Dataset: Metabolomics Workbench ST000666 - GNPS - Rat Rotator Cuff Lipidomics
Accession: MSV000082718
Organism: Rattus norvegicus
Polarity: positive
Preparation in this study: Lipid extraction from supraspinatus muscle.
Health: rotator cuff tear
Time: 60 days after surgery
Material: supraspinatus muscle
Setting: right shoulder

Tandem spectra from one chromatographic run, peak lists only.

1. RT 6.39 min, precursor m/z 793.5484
strong (>30%): 184.074 649.520 652.530 790.575
medium (5-30%): 185.076 186.078 550.327 605.551 650.518 651.525

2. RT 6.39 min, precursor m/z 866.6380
strong (>30%): 655.565 808.583 820.585 840.575
medium (5-30%): 184.073 782.567 866.629

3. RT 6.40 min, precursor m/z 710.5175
strong (>30%): 361.273 631.566 710.511
medium (5-30%): 347.256 350.245 364.268 569.475

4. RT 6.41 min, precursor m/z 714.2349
strong (>30%): 361.272 631.573 710.513
medium (5-30%): 347.257 350.244 569.493
weak (<5%): 265.253

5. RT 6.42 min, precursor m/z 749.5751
strong (>30%): 184.074 746.569
medium (5-30%): 185.077 186.077 359.258 360.262 361.275 362.278 364.262 385.274 386.276 388.260 389.264 390.276 391.281 608.511
weak (<5%): 365.265

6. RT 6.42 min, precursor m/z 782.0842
strong (>30%): 184.073 749.532 749.576
medium (5-30%): 359.258 360.262 385.275 386.277 390.274 608.511 746.574
weak (<5%): 391.280

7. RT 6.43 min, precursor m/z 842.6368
strong (>30%): 784.584
medium (5-30%): 184.073 834.601 842.634

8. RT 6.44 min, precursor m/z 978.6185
strong (>30%): 784.584
medium (5-30%): 184.073 978.613
weak (<5%): 842.637

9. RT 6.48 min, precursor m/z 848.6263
strong (>30%): 790.576 835.604
medium (5-30%): 184.073 848.617

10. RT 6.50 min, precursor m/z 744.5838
strong (>30%): 603.525
medium (5-30%): 601.517 602.522 718.572

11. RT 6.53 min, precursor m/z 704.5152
strong (>30%): 563.502 651.533
medium (5-30%): 184.073

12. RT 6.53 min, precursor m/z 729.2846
strong (>30%): 563.503 651.537 704.561
medium (5-30%): 184.074 704.521
